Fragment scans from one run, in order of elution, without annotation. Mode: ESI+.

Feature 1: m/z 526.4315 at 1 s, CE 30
{[302.7873, 389], [294.3390, 118], [276.9969, 118], [253.2628, 114], [247.8570, 114], [206.0213, 122], [177.1115, 111], [133.0857, 870], [89.0601, 1000], [75.0046, 106]}

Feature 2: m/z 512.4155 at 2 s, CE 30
{[504.1853, 260], [484.7338, 265], [302.7841, 885], [261.1149, 226], [133.0857, 562], [89.0601, 1000], [71.9737, 273]}

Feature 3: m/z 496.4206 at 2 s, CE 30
{[480.9592, 305], [302.8007, 1000], [302.7798, 640], [280.9702, 365], [277.1876, 277], [208.1268, 294], [206.8432, 287], [155.9896, 311], [133.0860, 847], [89.0600, 748]}

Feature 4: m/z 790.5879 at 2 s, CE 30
{[605.7244, 428], [561.8349, 393], [554.6351, 405], [302.7892, 469], [196.0518, 329], [133.0857, 635], [125.9081, 345], [121.0960, 326], [101.9329, 382], [89.0600, 1000]}

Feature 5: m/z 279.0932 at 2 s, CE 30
{[279.0930, 1000], [219.0566, 108], [89.8598, 66], [56.0767, 60]}

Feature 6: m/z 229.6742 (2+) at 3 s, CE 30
{[419.2041, 62], [385.7852, 59], [302.7925, 242], [262.9281, 60], [229.6738, 1000], [166.3955, 50], [135.2535, 55], [84.7744, 66], [62.1479, 77], [61.4590, 59]}

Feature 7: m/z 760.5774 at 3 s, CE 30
{[620.7396, 581], [440.8400, 457], [373.9281, 439], [302.8011, 513], [302.7841, 791], [211.2203, 447], [179.9475, 457], [133.0858, 746], [89.0600, 1000], [62.0530, 701]}

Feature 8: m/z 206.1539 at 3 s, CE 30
{[206.1538, 1000], [180.1162, 72], [108.1316, 71], [86.9958, 76], [81.0260, 82], [64.0156, 78], [62.0577, 68]}

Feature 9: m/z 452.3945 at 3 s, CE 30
{[347.1088, 575], [302.7935, 982], [106.0729, 539], [89.0600, 1000], [76.0126, 545], [50.9709, 539]}

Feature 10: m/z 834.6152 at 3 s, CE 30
{[646.8722, 431], [454.5356, 396], [359.3198, 381], [335.0880, 388], [334.0443, 421], [332.8655, 421], [215.0540, 577], [215.0424, 883], [133.0861, 834], [89.0600, 1000]}

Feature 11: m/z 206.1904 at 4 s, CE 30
{[206.1901, 1000], [164.0705, 90], [155.1986, 93], [80.9852, 82], [74.9855, 83]}

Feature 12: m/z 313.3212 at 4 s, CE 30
{[313.3208, 912], [283.8169, 595], [262.7252, 537], [197.9733, 538], [194.8862, 629], [172.1692, 896], [142.1588, 1000], [100.0327, 531], [85.9243, 586], [61.9883, 661]}

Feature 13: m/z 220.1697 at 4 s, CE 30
{[220.1697, 927], [210.8622, 1000], [177.1453, 102], [103.0117, 90], [50.9694, 101]}

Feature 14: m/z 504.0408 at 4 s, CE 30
{[496.0847, 820], [405.4032, 916], [405.3739, 856], [334.6837, 814], [302.7881, 961], [125.0358, 729], [105.0186, 805], [103.1020, 829], [94.9095, 1000]}

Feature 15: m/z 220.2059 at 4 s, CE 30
{[220.2055, 1000], [212.1029, 127], [174.2142, 106], [149.9064, 121], [130.1489, 99], [102.1100, 120], [74.0294, 110], [64.9342, 97]}

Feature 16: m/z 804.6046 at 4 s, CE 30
{[701.2649, 481], [674.0977, 272], [433.9793, 255], [426.0036, 265], [395.8487, 244], [302.7984, 1000], [300.7688, 279], [272.2227, 238], [133.0857, 323], [89.0602, 418]}

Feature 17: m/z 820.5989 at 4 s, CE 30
{[725.0799, 558], [554.4570, 452], [353.8771, 458], [310.0546, 499], [302.7874, 540], [296.9287, 480], [225.8026, 450], [154.1937, 431], [125.0243, 449], [89.0599, 1000]}

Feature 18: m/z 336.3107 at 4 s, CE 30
{[302.7900, 337], [214.0883, 1000], [176.9356, 258], [149.1389, 260], [70.0599, 270], [61.9929, 449]}

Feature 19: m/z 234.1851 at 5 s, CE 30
{[234.1848, 1000], [214.8603, 278], [201.1491, 119], [156.1730, 86], [62.9040, 80]}

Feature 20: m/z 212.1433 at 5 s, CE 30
{[212.1433, 1000], [195.1222, 255], [171.1485, 107], [163.9315, 92], [133.0856, 242], [107.8927, 93], [89.0600, 333], [52.9828, 87], [52.0474, 116]}

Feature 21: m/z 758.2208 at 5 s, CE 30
{[587.5046, 878], [571.8528, 804], [451.2639, 797], [388.4228, 1000], [285.2252, 813], [263.8171, 784], [204.0007, 760], [190.2453, 798], [135.0095, 794], [88.9400, 746]}

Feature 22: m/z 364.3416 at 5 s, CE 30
{[302.7971, 1000], [196.1494, 735], [176.1301, 797], [163.0619, 688], [149.8904, 658], [149.8828, 845], [132.0059, 675], [123.0321, 705], [62.8997, 628], [61.9848, 639]}

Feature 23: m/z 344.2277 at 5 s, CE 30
{[302.7993, 1000], [302.7821, 724], [252.8991, 717], [212.2199, 895], [159.8416, 541], [107.1299, 504], [74.0605, 502], [62.0935, 713]}

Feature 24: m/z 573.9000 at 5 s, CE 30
{[349.1428, 795], [331.1486, 768], [302.7915, 1000], [261.1167, 855], [150.9753, 723], [117.9852, 743], [79.9146, 986], [61.9891, 802], [55.9558, 867]}

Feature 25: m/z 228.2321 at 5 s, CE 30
{[228.2319, 1000], [172.1139, 120], [163.9645, 283], [105.8998, 112], [84.9600, 138], [64.0803, 135], [61.9838, 145], [50.0585, 112]}

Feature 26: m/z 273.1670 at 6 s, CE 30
{[273.1666, 1000], [214.7699, 146], [214.7595, 258], [155.1367, 128]}

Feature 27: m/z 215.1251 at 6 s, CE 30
{[215.1249, 1000], [212.1915, 278], [212.1846, 181], [212.1730, 464], [113.9812, 122], [77.0123, 109], [62.0263, 145]}

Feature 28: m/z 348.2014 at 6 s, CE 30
{[316.7058, 256], [302.7910, 486], [245.8898, 245], [213.1623, 720], [213.1486, 672], [213.1397, 425], [174.1268, 226], [113.0598, 1000], [88.8849, 236], [53.0040, 238]}

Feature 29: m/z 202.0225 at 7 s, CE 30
{[202.0222, 345], [179.0062, 1000], [167.1066, 326], [149.0957, 134], [136.1701, 128], [121.8544, 111], [97.9429, 124], [52.0384, 123]}

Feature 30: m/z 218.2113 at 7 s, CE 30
{[218.2109, 1000], [201.1115, 137], [151.0750, 319], [82.1022, 122]}

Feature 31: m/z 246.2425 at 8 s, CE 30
{[246.2423, 1000], [218.2103, 113], [213.9142, 173]}

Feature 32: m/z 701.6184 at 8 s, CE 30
{[647.9084, 753], [553.6107, 653], [498.5748, 644], [302.7923, 1000], [298.8220, 689], [292.1691, 736], [136.0604, 800], [108.1000, 690], [70.9899, 633]}

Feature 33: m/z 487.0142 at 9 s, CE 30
{[478.4537, 379], [334.0685, 403], [302.7881, 660], [288.3264, 359], [210.9580, 1000], [210.9395, 714], [100.0122, 398], [63.9566, 351], [62.9449, 375], [50.9886, 449]}

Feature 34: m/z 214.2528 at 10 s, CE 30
{[214.2525, 1000], [191.0236, 367], [106.0451, 99]}

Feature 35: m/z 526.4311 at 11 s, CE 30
{[430.3841, 155], [302.8017, 248], [302.7816, 298], [197.9647, 170], [195.0518, 139], [133.0856, 815], [89.0601, 1000], [79.9508, 138]}

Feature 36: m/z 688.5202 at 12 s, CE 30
{[563.0709, 258], [503.9304, 273], [465.8051, 258], [411.0733, 266], [398.6581, 285], [390.9387, 248], [302.7975, 792], [188.8534, 250], [133.0856, 478], [89.0601, 1000]}

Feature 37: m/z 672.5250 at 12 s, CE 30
{[589.2719, 156], [523.9561, 128], [500.5817, 119], [302.7963, 261], [261.9541, 114], [210.9160, 1000], [210.9039, 287], [189.9637, 122], [133.0857, 252], [89.0600, 495]}

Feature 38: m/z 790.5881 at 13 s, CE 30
{[701.2751, 306], [516.8087, 271], [401.7195, 329], [391.6614, 254], [302.7882, 1000], [302.1712, 267], [197.2048, 284], [133.0856, 451], [107.0436, 226], [89.0601, 870]}

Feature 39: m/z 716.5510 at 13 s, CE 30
{[701.3447, 371], [450.7996, 244], [401.9071, 260], [377.2628, 275], [302.7971, 1000], [277.0384, 278], [274.7263, 266], [133.0857, 572], [89.0600, 687], [71.0004, 267]}

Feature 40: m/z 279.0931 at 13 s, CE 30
{[279.0928, 1000], [248.0829, 66], [240.8308, 56], [240.2403, 58], [214.0699, 291], [178.0322, 56], [159.0693, 64], [78.9204, 70], [76.0124, 57], [71.0224, 56]}

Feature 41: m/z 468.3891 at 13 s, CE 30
{[405.6889, 430], [351.4061, 453], [145.0870, 410], [94.9320, 398], [89.0601, 1000], [66.0238, 434]}

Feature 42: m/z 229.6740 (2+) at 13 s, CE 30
{[302.7981, 50], [302.7814, 59], [229.6738, 1000], [214.5622, 175], [201.1616, 47], [109.3121, 46], [94.0517, 48], [57.7408, 46], [54.4430, 45], [51.6654, 45]}

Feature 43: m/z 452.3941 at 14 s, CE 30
{[445.7758, 202], [399.4487, 225], [377.8034, 221], [367.3239, 205], [302.7906, 1000], [290.1859, 191], [133.0856, 367], [129.9268, 192], [107.9026, 207], [52.0038, 197]}

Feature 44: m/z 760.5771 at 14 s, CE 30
{[680.8566, 420], [633.0916, 405], [620.8384, 379], [446.8289, 398], [420.1334, 443], [302.7863, 778], [250.3024, 422], [133.0856, 600], [89.0600, 1000], [62.0541, 510]}

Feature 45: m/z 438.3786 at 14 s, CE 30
{[311.9746, 636], [159.8182, 548], [155.8727, 542], [133.0859, 749], [105.8555, 661], [100.1291, 576], [89.0601, 1000], [70.0089, 548]}

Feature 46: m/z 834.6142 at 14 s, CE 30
{[591.1539, 388], [548.8854, 272], [437.0410, 301], [424.2736, 324], [420.2411, 320], [374.1411, 276], [302.7891, 394], [215.0546, 1000], [164.0628, 324], [89.0600, 490]}

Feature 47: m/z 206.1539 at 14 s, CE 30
{[206.1537, 1000], [191.9285, 58], [188.1066, 112], [160.0965, 90], [122.0590, 64], [52.9323, 61]}

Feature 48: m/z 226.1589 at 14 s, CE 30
{[226.1586, 1000], [210.8808, 112], [210.8701, 716], [184.9855, 137], [161.9692, 338], [143.9590, 174], [140.9953, 144], [139.9876, 138], [117.9798, 315], [62.0732, 107]}

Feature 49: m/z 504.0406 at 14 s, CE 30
{[487.0136, 609], [358.0563, 339], [345.0571, 318], [215.0553, 1000], [160.0939, 285], [153.1851, 283], [59.9250, 263], [50.9354, 290]}

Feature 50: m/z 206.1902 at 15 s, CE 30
{[206.1900, 1000], [189.7740, 82], [183.0371, 86], [174.8235, 89], [164.9435, 90], [164.0999, 81], [151.8928, 77], [140.9922, 85], [133.8508, 88]}

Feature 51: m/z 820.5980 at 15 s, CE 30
{[707.5708, 669], [617.0878, 760], [488.7600, 699], [168.9232, 589], [151.1028, 599], [125.9577, 783], [111.8866, 605], [89.0599, 1000]}

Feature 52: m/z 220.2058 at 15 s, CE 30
{[220.2054, 1000], [102.9075, 94], [82.9491, 84], [60.8999, 87], [51.0268, 85]}

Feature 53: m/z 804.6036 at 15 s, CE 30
{[800.1205, 714], [767.2727, 562], [722.7645, 583], [454.9872, 555], [359.0636, 579], [302.7899, 589], [214.2268, 977], [161.7965, 598], [129.9234, 564], [89.0599, 1000]}

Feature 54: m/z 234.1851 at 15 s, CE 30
{[234.1847, 1000], [210.7829, 115], [203.1514, 96], [145.8955, 86], [141.0379, 91], [131.1214, 109], [124.0205, 96], [73.0288, 95]}

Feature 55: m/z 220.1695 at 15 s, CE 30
{[220.1690, 1000], [189.8917, 90], [159.8092, 93], [146.1362, 105], [86.8832, 95]}

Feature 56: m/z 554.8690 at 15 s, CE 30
{[506.3160, 454], [429.1755, 461], [428.4120, 481], [302.7912, 1000], [293.9460, 439], [199.7920, 403], [62.0396, 462]}

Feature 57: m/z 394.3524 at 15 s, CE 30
{[357.8428, 392], [344.6642, 344], [214.8668, 1000], [210.9830, 376], [71.0438, 345], [67.0822, 298], [61.9855, 355]}

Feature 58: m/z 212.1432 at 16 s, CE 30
{[212.1432, 1000], [195.1223, 306], [176.9899, 73], [171.1489, 154], [147.9897, 76], [133.0856, 216], [89.0600, 364], [89.0569, 75], [81.0147, 80]}

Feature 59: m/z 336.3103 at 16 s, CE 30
{[151.0966, 751], [91.9646, 521], [89.0601, 1000], [52.8977, 508]}

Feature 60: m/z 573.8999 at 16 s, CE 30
{[468.5536, 243], [357.3856, 269], [342.2851, 214], [302.7939, 1000], [160.0363, 206], [100.0518, 222], [63.0607, 213], [58.9612, 233], [54.0467, 234]}

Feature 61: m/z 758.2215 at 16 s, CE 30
{[299.0601, 1000], [283.1225, 657], [275.8591, 578], [265.0051, 626], [261.0004, 562], [103.0955, 618], [64.9468, 587]}

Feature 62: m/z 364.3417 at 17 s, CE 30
{[302.7903, 1000], [299.9647, 606], [215.9808, 610], [211.9822, 755], [86.9898, 547]}

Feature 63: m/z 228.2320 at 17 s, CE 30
{[228.2318, 1000], [145.9538, 193], [122.9604, 187], [119.9755, 198], [114.1362, 154], [74.0261, 145]}

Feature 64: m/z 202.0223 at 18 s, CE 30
{[202.0220, 318], [185.1173, 96], [179.0062, 1000], [170.1176, 100], [167.1064, 303], [159.8064, 100], [149.0957, 145], [65.0804, 91], [55.0122, 103], [54.9853, 82]}

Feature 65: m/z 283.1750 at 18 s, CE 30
{[258.7244, 469], [236.8657, 422], [89.8968, 470], [89.0599, 1000], [84.0477, 396]}

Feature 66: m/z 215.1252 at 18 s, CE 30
{[215.1253, 1000], [166.1585, 135], [106.0616, 135], [98.8704, 134], [86.9022, 138], [74.9743, 123], [64.0403, 131], [52.9383, 163]}

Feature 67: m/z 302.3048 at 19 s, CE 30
{[302.3050, 1000], [212.8185, 277], [108.0751, 188], [103.8657, 180], [101.1218, 170], [56.0544, 163]}

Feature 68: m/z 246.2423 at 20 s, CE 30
{[246.2425, 1000], [234.1738, 148], [213.9055, 149], [213.1147, 208], [213.1029, 584], [213.0927, 245], [163.1865, 147], [84.9599, 168], [55.9523, 145]}

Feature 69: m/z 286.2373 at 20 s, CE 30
{[277.1805, 353], [214.8622, 1000], [214.8515, 698], [57.9607, 319], [54.9334, 308], [54.9198, 442]}

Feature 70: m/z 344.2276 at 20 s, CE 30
{[181.1602, 971], [155.1445, 1000], [142.9328, 861], [69.0872, 865]}

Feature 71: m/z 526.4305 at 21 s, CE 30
{[376.7416, 151], [336.6740, 123], [302.7972, 210], [249.1049, 139], [226.1713, 136], [224.8239, 126], [211.8370, 1000], [133.0857, 811], [89.0600, 948], [62.0362, 156]}

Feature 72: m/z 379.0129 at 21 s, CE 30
{[355.7791, 250], [327.6554, 248], [302.7896, 547], [212.1938, 660], [212.1818, 1000], [200.2492, 237], [181.8775, 235], [162.8689, 269], [152.8374, 276], [62.0270, 249]}

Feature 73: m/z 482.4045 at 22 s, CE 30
{[349.1848, 134], [332.2636, 155], [302.7958, 348], [302.7793, 140], [257.3235, 128], [133.0856, 538], [131.9955, 137], [110.9569, 154], [89.0601, 1000]}

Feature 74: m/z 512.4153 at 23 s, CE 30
{[442.4983, 318], [385.8362, 377], [323.1652, 325], [302.7910, 426], [220.0584, 354], [150.0726, 338], [133.0857, 888], [106.9110, 363], [89.0601, 1000], [79.9253, 412]}

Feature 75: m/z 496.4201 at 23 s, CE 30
{[342.9360, 330], [302.7869, 1000], [252.8229, 263], [133.0857, 719], [89.0601, 679]}

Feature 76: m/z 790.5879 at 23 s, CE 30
{[539.5208, 308], [491.0803, 316], [307.0457, 312], [269.1232, 313], [167.0737, 275], [133.0857, 426], [108.1340, 297], [89.0601, 1000], [59.0120, 277]}

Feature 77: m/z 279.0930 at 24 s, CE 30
{[279.0928, 1000], [185.1987, 58], [149.0226, 83], [68.1721, 67], [62.1402, 85], [57.8056, 75]}

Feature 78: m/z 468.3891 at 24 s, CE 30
{[302.7900, 1000], [212.0630, 177], [133.0856, 238], [89.0600, 591]}

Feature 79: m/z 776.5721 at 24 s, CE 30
{[772.8563, 509], [701.7578, 576], [445.0204, 479], [369.1843, 540], [302.7999, 836], [302.7798, 1000], [246.8505, 457], [225.2043, 437], [133.0860, 591], [89.0601, 818]}

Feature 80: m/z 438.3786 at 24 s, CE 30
{[363.2439, 706], [302.7874, 968], [133.0858, 1000], [111.1500, 602], [100.0237, 686], [89.0601, 992], [59.9891, 624]}

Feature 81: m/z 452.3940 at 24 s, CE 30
{[390.1150, 440], [350.4350, 440], [328.6867, 461], [305.2573, 433], [216.7786, 502], [215.0656, 784], [215.0538, 1000], [133.0857, 760], [89.0599, 686], [59.0706, 506]}

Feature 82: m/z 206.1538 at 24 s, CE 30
{[206.1536, 1000], [188.1073, 55], [183.0378, 52], [66.9023, 46], [61.9892, 52]}

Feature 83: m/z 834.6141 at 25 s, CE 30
{[559.1985, 543], [448.1911, 465], [408.4568, 548], [395.1523, 487], [394.8633, 538], [302.7946, 852], [285.1837, 532], [173.8642, 518], [90.9092, 483], [89.0602, 1000]}

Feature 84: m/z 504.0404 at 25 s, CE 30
{[487.0136, 1000], [432.3387, 612], [344.0597, 613], [297.7957, 596], [255.0038, 675], [214.8403, 547], [140.0006, 697]}

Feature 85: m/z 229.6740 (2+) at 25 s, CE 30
{[383.3844, 55], [302.7952, 67], [296.2324, 68], [259.5854, 53], [229.6739, 1000], [214.6228, 113], [214.6115, 76], [150.2800, 59], [127.2241, 62], [95.4020, 56]}

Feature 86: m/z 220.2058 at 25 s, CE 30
{[220.2055, 1000], [104.0961, 73], [73.0961, 75], [61.9847, 76]}

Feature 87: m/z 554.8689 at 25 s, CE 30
{[515.9651, 273], [302.7880, 262], [265.9208, 272], [261.0148, 269], [224.7409, 282], [214.1004, 1000]}

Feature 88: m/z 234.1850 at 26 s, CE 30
{[234.1849, 1000], [188.0913, 129], [172.8986, 93], [165.0646, 87], [57.0235, 88]}

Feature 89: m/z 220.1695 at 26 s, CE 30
{[220.1693, 1000], [215.0618, 327], [192.7925, 98], [148.1336, 92]}

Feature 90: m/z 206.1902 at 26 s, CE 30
{[206.1901, 1000], [183.0369, 93], [117.8696, 77], [117.0375, 84]}

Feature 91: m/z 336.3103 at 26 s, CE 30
{[302.7946, 644], [298.9028, 492], [264.8328, 448], [225.1751, 461], [214.8717, 730], [214.8613, 1000], [151.0959, 460], [141.0753, 438], [89.0600, 442], [68.8815, 423]}

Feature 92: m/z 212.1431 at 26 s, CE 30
{[212.1432, 1000], [195.1228, 288], [171.1491, 140], [133.0858, 194], [106.0228, 96], [103.9383, 76], [89.0601, 283], [88.9534, 91], [73.9846, 89], [58.0359, 80]}

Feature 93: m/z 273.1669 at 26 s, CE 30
{[273.1666, 1000], [218.7704, 120], [212.8457, 135], [88.8935, 97], [60.0055, 114]}

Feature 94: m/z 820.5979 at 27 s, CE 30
{[754.2925, 329], [648.6805, 250], [506.2467, 219], [404.4819, 240], [302.7986, 1000], [302.7781, 542], [59.0131, 229]}

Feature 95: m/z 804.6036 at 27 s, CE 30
{[684.1116, 371], [663.6234, 361], [416.8521, 406], [416.8183, 455], [413.4496, 374], [302.7976, 1000], [250.7712, 361], [177.1113, 364], [133.0860, 482], [89.0600, 465]}

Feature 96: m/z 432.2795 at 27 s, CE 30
{[420.0652, 368], [270.0115, 323], [214.5769, 270], [214.5657, 1000], [146.1268, 402], [118.3813, 366], [66.6157, 290], [57.8770, 319]}

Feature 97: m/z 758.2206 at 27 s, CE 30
{[655.0668, 165], [377.2737, 139], [302.7887, 254], [299.0603, 170], [211.9953, 1000], [181.2245, 124], [142.0269, 131], [74.9838, 137], [68.0885, 134]}

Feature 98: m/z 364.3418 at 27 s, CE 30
{[332.2906, 903], [283.9863, 1000], [280.9616, 786], [280.2849, 771], [274.1961, 861], [240.1288, 930], [230.9186, 828], [201.9912, 965], [171.9502, 844], [66.0422, 931]}

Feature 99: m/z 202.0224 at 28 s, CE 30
{[202.0221, 435], [185.0805, 139], [179.0061, 1000], [167.1060, 135], [153.1200, 119], [115.9005, 137], [99.9893, 137], [88.9984, 122], [68.9024, 123], [54.9365, 116]}

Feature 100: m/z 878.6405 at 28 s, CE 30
{[381.3022, 569], [302.8029, 1000], [302.7837, 970], [279.6907, 592], [201.9927, 542], [148.0754, 553], [128.9098, 514], [91.0536, 524], [89.0601, 531], [62.9889, 502]}

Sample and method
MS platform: Thermo Q Exactive HF-X Orbitrap
Sample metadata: run type: pooled QC; method: data-dependent MS2, positive mode; material: Hep3B Cells; chromatography: Reversed phase; Thermo Accucore C30 (150 x 2.1mm,2.6um)
Project: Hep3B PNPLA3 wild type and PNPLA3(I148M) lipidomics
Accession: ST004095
